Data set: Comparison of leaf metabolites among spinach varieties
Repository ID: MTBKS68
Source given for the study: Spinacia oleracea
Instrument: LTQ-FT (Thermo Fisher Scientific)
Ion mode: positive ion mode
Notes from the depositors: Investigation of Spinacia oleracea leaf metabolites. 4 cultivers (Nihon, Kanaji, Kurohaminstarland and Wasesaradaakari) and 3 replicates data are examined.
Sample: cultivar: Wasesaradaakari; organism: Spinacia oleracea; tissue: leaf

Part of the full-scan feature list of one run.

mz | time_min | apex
949.211 | 21.80 | 1.1e5
479.300 | 21.84 | 5.5e4
757.182 | 21.93 | 1.7e5
1069.340 | 21.96 | 5.7e4
380.032 | 22.00 | 6.8e4
979.269 | 22.04 | 2.4e6
235.180 | 22.04 | 1.6e5
996.300 | 22.04 | 7.4e4
998.247 | 22.04 | 6.1e4
529.626 | 22.04 | 5.5e4
489.637 | 22.04 | 5.3e4
841.350 | 22.16 | 4.7e5
520.275 | 22.19 | 6.1e4
252.086 | 22.19 | 5.6e4
495.113 | 22.22 | 7.0e5
803.203 | 22.30 | 4.2e5
252.086 | 22.30 | 1.8e5
490.228 | 22.30 | 7.6e4
455.191 | 22.30 | 7.3e4
457.206 | 22.39 | 1.7e5
492.244 | 22.39 | 9.5e4
965.255 | 22.39 | 6.9e4
378.035 | 22.49 | 2.2e5
650.265 | 22.49 | 8.4e4
380.032 | 22.49 | 6.7e4
425.092 | 22.49 | 5.8e4
833.213 | 22.52 | 1.0e6
467.158 | 22.61 | 9.6e4
484.184 | 22.61 | 5.6e4
589.191 | 22.71 | 6.0e5
624.228 | 22.71 | 2.0e5
1281.573 | 22.75 | 1.5e5
1298.600 | 22.75 | 5.3e4
1149.531 | 22.80 | 5.6e4
979.271 | 22.83 | 1.7e5
1083.355 | 22.83 | 1.2e5
591.207 | 22.87 | 5.5e4
622.213 | 22.91 | 6.4e4
609.217 | 22.94 | 1.2e5
811.418 | 22.94 | 5.6e4
626.244 | 22.94 | 5.4e4
841.350 | 22.98 | 6.4e4
509.129 | 23.13 | 7.1e4
592.202 | 23.16 | 9.1e4
431.191 | 23.19 | 2.6e5
721.281 | 23.19 | 2.0e5
448.217 | 23.19 | 2.0e5
269.138 | 23.19 | 1.1e5
380.032 | 23.19 | 6.1e4
291.097 | 23.27 | 6.0e5
1251.563 | 23.27 | 1.5e5
473.201 | 23.27 | 8.0e4
490.228 | 23.27 | 6.8e4
695.363 | 23.30 | 7.6e4
291.095 | 23.30 | 7.2e4
581.187 | 23.30 | 7.1e4
519.331 | 23.30 | 6.7e4
1268.589 | 23.30 | 6.2e4
1119.521 | 23.33 | 1.1e5
817.181 | 23.39 | 6.9e4
817.218 | 23.43 | 5.8e5
847.228 | 23.58 | 1.8e6
847.190 | 23.62 | 2.1e5
376.038 | 23.65 | 3.0e5
509.129 | 23.65 | 2.7e5
817.219 | 23.65 | 2.3e5
509.092 | 23.74 | 1.3e5
592.202 | 23.80 | 1.3e5
1015.198 | 23.91 | 7.2e4
865.140 | 23.91 | 7.0e4
523.108 | 23.91 | 6.0e4
1032.225 | 23.96 | 1.4e5
485.107 | 24.00 | 6.5e4
696.108 | 24.00 | 6.3e4
694.161 | 24.04 | 2.5e5
378.035 | 24.04 | 2.2e5
655.150 | 24.04 | 9.4e4
715.081 | 24.07 | 6.4e4
947.345 | 24.07 | 5.6e4
378.035 | 24.14 | 2.1e5
847.229 | 24.14 | 1.5e5
1001.458 | 24.14 | 6.4e4
235.181 | 24.20 | 1.2e5
380.032 | 24.27 | 7.5e4
597.239 | 24.27 | 5.9e4
455.352 | 24.30 | 7.0e4
523.129 | 24.38 | 6.6e4
523.107 | 24.43 | 5.6e6
1045.209 | 24.46 | 6.5e5
523.095 | 24.46 | 4.8e5
523.116 | 24.46 | 4.2e5
524.097 | 24.46 | 1.2e5
261.552 | 24.46 | 6.8e4
261.550 | 24.46 | 5.7e4
261.554 | 24.49 | 1.6e5
235.180 | 24.51 | 1.6e5
679.297 | 24.57 | 6.5e5
451.163 | 24.59 | 6.1e4
669.165 | 24.79 | 6.5e4
679.297 | 24.94 | 4.5e6
698.272 | 24.94 | 2.0e5
1357.591 | 24.94 | 1.5e5
339.649 | 24.94 | 1.4e5
379.639 | 24.94 | 1.0e5
679.800 | 24.94 | 7.5e4
339.642 | 24.94 | 7.2e4
235.181 | 24.96 | 1.7e5
523.144 | 25.11 | 1.2e5
507.113 | 25.13 | 7.3e5
537.110 | 25.27 | 5.7e5
268.562 | 25.27 | 2.0e5
537.146 | 25.27 | 8.3e4
537.123 | 25.30 | 5.8e6
1073.240 | 25.30 | 9.8e5
537.132 | 25.34 | 4.3e5
376.038 | 25.34 | 3.4e5
235.181 | 25.34 | 1.9e5
268.559 | 25.34 | 7.0e4
380.032 | 25.34 | 6.9e4
268.558 | 25.34 | 6.9e4
268.564 | 25.34 | 6.1e4
677.281 | 25.46 | 3.1e5
765.297 | 25.92 | 2.1e5
609.144 | 26.14 | 8.6e4
731.298 | 26.20 | 6.9e4
376.038 | 26.25 | 2.8e5
731.465 | 26.25 | 8.2e4
811.418 | 26.25 | 7.1e4
1265.577 | 26.42 | 1.9e5
653.134 | 26.42 | 7.4e4
1282.604 | 26.42 | 6.7e4
609.144 | 26.42 | 5.6e4
224.185 | 26.51 | 5.7e4
807.344 | 26.55 | 1.5e5
378.035 | 26.63 | 2.2e5
380.032 | 26.63 | 6.8e4
1367.610 | 26.74 | 2.2e5
503.336 | 26.74 | 7.8e4
703.282 | 26.74 | 7.7e4
811.409 | 26.74 | 7.2e4
825.390 | 26.78 | 1.5e5
378.035 | 26.84 | 2.1e5
987.443 | 26.84 | 1.0e5
1235.569 | 26.87 | 2.0e5
679.368 | 26.87 | 1.4e5
1252.594 | 26.87 | 6.8e4
637.261 | 26.87 | 5.7e4
839.370 | 26.87 | 5.4e4
380.032 | 26.91 | 6.5e4
260.545 | 26.94 | 8.6e4
521.092 | 27.03 | 5.0e6
260.547 | 27.03 | 1.5e5
260.550 | 27.03 | 5.5e4
260.542 | 27.03 | 5.5e4
1041.179 | 27.07 | 5.0e5
376.038 | 27.07 | 3.3e5
235.180 | 27.07 | 1.9e5
378.035 | 27.16 | 2.6e5
957.469 | 27.22 | 5.3e4
706.453 | 27.25 | 5.8e4
706.635 | 27.29 | 5.7e4
1235.569 | 27.36 | 3.3e5
503.336 | 27.36 | 9.3e4
1252.596 | 27.36 | 9.0e4
811.410 | 27.36 | 7.7e4
706.544 | 27.36 | 5.4e4
380.032 | 27.39 | 6.2e4
1103.527 | 27.55 | 1.8e5
679.368 | 27.55 | 1.6e5
1120.553 | 27.55 | 1.3e5
825.427 | 27.55 | 5.6e4
823.375 | 27.81 | 5.0e5
1002.454 | 27.81 | 1.4e5
985.427 | 27.81 | 1.1e5
505.097 | 27.84 | 9.4e5
1009.188 | 27.84 | 6.9e4
505.083 | 27.87 | 5.8e4
1039.198 | 27.89 | 1.4e5
235.180 | 27.92 | 1.8e5
380.032 | 27.92 | 7.4e4
267.554 | 27.97 | 7.3e4
535.108 | 28.00 | 2.8e6
1069.210 | 28.00 | 4.6e5
378.035 | 28.02 | 2.4e5
267.555 | 28.02 | 6.4e4
593.113 | 28.08 | 7.5e4
809.396 | 28.12 | 1.4e5
971.448 | 28.15 | 2.3e5
235.180 | 28.15 | 1.8e5
988.475 | 28.15 | 1.1e5
1409.618 | 28.53 | 2.1e5
724.287 | 28.53 | 7.3e4
1277.577 | 28.53 | 5.8e4
1307.588 | 28.66 | 1.6e5
1324.614 | 28.66 | 5.3e4
439.357 | 28.73 | 7.8e4
1076.562 | 28.77 | 7.2e4
1277.577 | 28.77 | 7.0e4
235.180 | 28.89 | 1.4e5
607.128 | 28.99 | 8.7e4
347.076 | 29.27 | 7.8e4
669.144 | 29.30 | 1.4e5
378.035 | 29.35 | 2.1e5
809.395 | 29.35 | 1.4e5
988.474 | 29.35 | 7.2e4
380.032 | 29.35 | 6.1e4
663.302 | 29.58 | 1.2e5
699.155 | 29.64 | 1.0e6
235.181 | 29.64 | 1.4e5
1155.840 | 29.83 | 7.5e4
1277.577 | 29.90 | 2.5e5
1294.604 | 29.90 | 7.1e4
376.038 | 29.94 | 2.8e5
1145.535 | 30.22 | 7.7e4
683.160 | 30.31 | 6.9e4
699.155 | 30.31 | 5.9e4
793.400 | 30.45 | 1.3e5
439.357 | 30.45 | 1.0e5
972.479 | 30.50 | 1.1e5
713.170 | 30.65 | 6.8e5
969.347 | 30.74 | 7.1e4
808.291 | 30.78 | 9.3e4
969.547 | 30.78 | 7.6e4
807.790 | 30.83 | 9.9e4
645.291 | 30.86 | 5.3e5
969.748 | 30.86 | 7.1e4
969.146 | 30.86 | 5.9e4
807.957 | 30.90 | 1.3e5
683.160 | 30.99 | 2.3e5
378.035 | 30.99 | 2.2e5
844.308 | 30.99 | 5.6e4
235.180 | 31.02 | 1.6e5
376.038 | 31.17 | 2.3e5
731.291 | 31.24 | 3.7e5
376.038 | 31.31 | 2.9e5
811.417 | 31.34 | 7.1e4
810.916 | 31.68 | 1.5e5
235.181 | 31.68 | 1.3e5
540.946 | 31.75 | 6.0e4
667.128 | 31.89 | 7.8e4
380.032 | 32.03 | 7.0e4
697.139 | 32.24 | 7.4e5
235.180 | 32.30 | 1.6e5
215.164 | 32.40 | 9.6e4
992.753 | 32.59 | 7.1e4
993.154 | 32.62 | 1.1e5
993.355 | 32.62 | 7.1e4
992.954 | 32.70 | 1.0e5
316.284 | 32.99 | 1.2e5
697.139 | 32.99 | 7.5e4
711.154 | 33.34 | 3.4e5
235.180 | 33.47 | 1.5e5
378.035 | 33.61 | 2.1e5
810.414 | 33.64 | 1.7e5
681.144 | 33.74 | 3.9e5
376.038 | 33.77 | 2.6e5
378.035 | 34.14 | 2.0e5
235.180 | 34.21 | 1.4e5
378.035 | 34.77 | 1.9e5
378.035 | 35.20 | 2.1e5
235.180 | 35.20 | 1.7e5
809.395 | 35.65 | 1.5e5
826.422 | 35.65 | 7.6e4
823.374 | 35.68 | 1.1e5
840.401 | 35.68 | 7.0e4
378.035 | 35.72 | 2.0e5
677.373 | 35.99 | 3.1e5
694.400 | 35.99 | 2.1e5
376.038 | 36.03 | 2.6e5
380.032 | 36.03 | 6.1e4
378.035 | 36.06 | 2.0e5
235.180 | 36.06 | 1.5e5
1092.315 | 36.06 | 1.3e5
1092.064 | 36.06 | 1.0e5
1092.816 | 36.06 | 7.7e4
266.232 | 36.28 | 1.5e5
404.206 | 36.28 | 9.4e4
387.180 | 36.31 | 1.2e5
249.206 | 36.34 | 5.5e4
266.232 | 36.37 | 1.3e5
254.089 | 36.52 | 5.5e5
253.082 | 36.52 | 2.8e5
126.543 | 36.52 | 7.1e4
126.542 | 36.55 | 6.7e4
380.032 | 36.55 | 6.4e4
1233.688 | 36.55 | 5.6e4
487.290 | 36.58 | 5.6e4
253.085 | 36.61 | 4.5e6
505.164 | 36.61 | 7.8e5
126.543 | 36.61 | 1.3e5
126.542 | 36.61 | 7.3e4
253.086 | 36.69 | 1.9e6
378.035 | 36.69 | 2.0e5
677.373 | 36.69 | 1.4e5
376.038 | 36.72 | 2.9e5
694.400 | 36.72 | 2.0e5
266.232 | 36.72 | 5.7e4
378.035 | 36.81 | 1.9e5
476.277 | 36.84 | 5.7e4
380.032 | 36.90 | 6.2e4
376.037 | 37.00 | 2.6e5
380.032 | 37.10 | 6.8e4
235.180 | 37.14 | 1.7e5
376.038 | 37.20 | 2.6e5
599.409 | 37.23 | 2.4e5
476.277 | 37.44 | 7.5e4
376.038 | 37.57 | 2.6e5
615.404 | 37.57 | 8.0e4
518.324 | 37.65 | 2.5e5
540.612 | 38.10 | 7.9e4
378.035 | 38.16 | 2.1e5
518.324 | 38.31 | 2.7e5
380.032 | 38.31 | 6.6e4
736.490 | 38.62 | 1.0e5
376.038 | 38.65 | 2.5e5
621.270 | 38.81 | 7.3e4
376.038 | 38.90 | 2.9e5
376.038 | 39.00 | 2.4e5
380.032 | 39.09 | 6.5e4
478.292 | 39.15 | 1.0e5
1102.818 | 39.44 | 7.2e4
540.946 | 39.51 | 6.4e4
235.181 | 39.65 | 1.5e5
478.292 | 39.83 | 1.0e5
380.032 | 39.83 | 6.2e4
599.409 | 39.85 | 4.3e5
376.038 | 39.85 | 2.8e5
415.210 | 40.16 | 7.2e4
235.180 | 40.19 | 1.2e5
1023.484 | 40.22 | 5.3e4
415.211 | 40.25 | 2.3e5
432.238 | 40.25 | 2.2e5
520.339 | 40.25 | 2.0e5
846.442 | 40.25 | 6.9e4
790.242 | 40.27 | 6.0e4
235.180 | 40.39 | 1.7e5
756.553 | 40.45 | 4.1e5
235.180 | 40.45 | 1.8e5
532.348 | 40.45 | 1.1e5
380.032 | 40.48 | 6.2e4
515.321 | 40.48 | 6.0e4
338.341 | 40.54 | 6.1e4
376.038 | 40.63 | 2.4e5
599.409 | 40.63 | 6.4e4
338.341 | 40.86 | 7.9e4
376.039 | 40.92 | 2.2e5
520.340 | 41.00 | 2.2e5
515.321 | 41.09 | 2.2e5
378.035 | 41.09 | 2.2e5
532.348 | 41.09 | 2.2e5
338.342 | 41.18 | 9.9e4
380.033 | 41.18 | 6.0e4
235.181 | 41.31 | 1.7e5
338.341 | 41.31 | 9.4e4
338.342 | 41.52 | 1.1e5
583.414 | 41.54 | 2.6e6
291.708 | 41.54 | 8.6e4
378.035 | 41.67 | 2.3e5
380.032 | 41.69 | 7.0e4
454.293 | 41.77 | 1.3e5
338.342 | 41.90 | 1.1e5
778.524 | 42.02 | 8.3e4
378.035 | 42.10 | 2.4e5
378.035 | 42.20 | 2.4e5
235.180 | 42.20 | 1.9e5
714.507 | 42.20 | 1.3e5
730.538 | 42.20 | 5.6e4
781.543 | 42.23 | 8.9e4
378.035 | 42.40 | 2.4e5
338.342 | 42.40 | 1.0e5
377.041 | 42.40 | 5.4e4
779.527 | 42.48 | 6.2e4
338.342 | 42.71 | 7.7e4
380.033 | 42.74 | 7.5e4
235.180 | 42.79 | 1.9e5
378.035 | 43.08 | 3.4e5
954.618 | 43.13 | 4.8e5
380.032 | 43.13 | 1.0e5
780.539 | 43.15 | 2.9e5
954.595 | 43.15 | 5.8e4
778.555 | 43.18 | 1.1e5
937.590 | 43.23 | 2.1e5
235.180 | 43.28 | 1.9e5
778.539 | 43.30 | 2.0e6
781.559 | 43.30 | 1.3e6
776.540 | 43.30 | 1.1e5
389.271 | 43.30 | 5.8e4
376.038 | 43.35 | 4.3e5
778.505 | 43.35 | 1.9e5
390.268 | 43.38 | 5.5e4
779.527 | 43.41 | 9.2e4
613.483 | 43.46 | 5.7e5
780.522 | 43.46 | 3.0e5
780.585 | 43.49 | 6.6e4
780.554 | 43.54 | 3.0e6
378.035 | 43.54 | 3.5e5
775.537 | 43.54 | 2.4e5
235.180 | 43.54 | 1.8e5
496.340 | 43.54 | 1.6e5
390.278 | 43.54 | 9.3e4
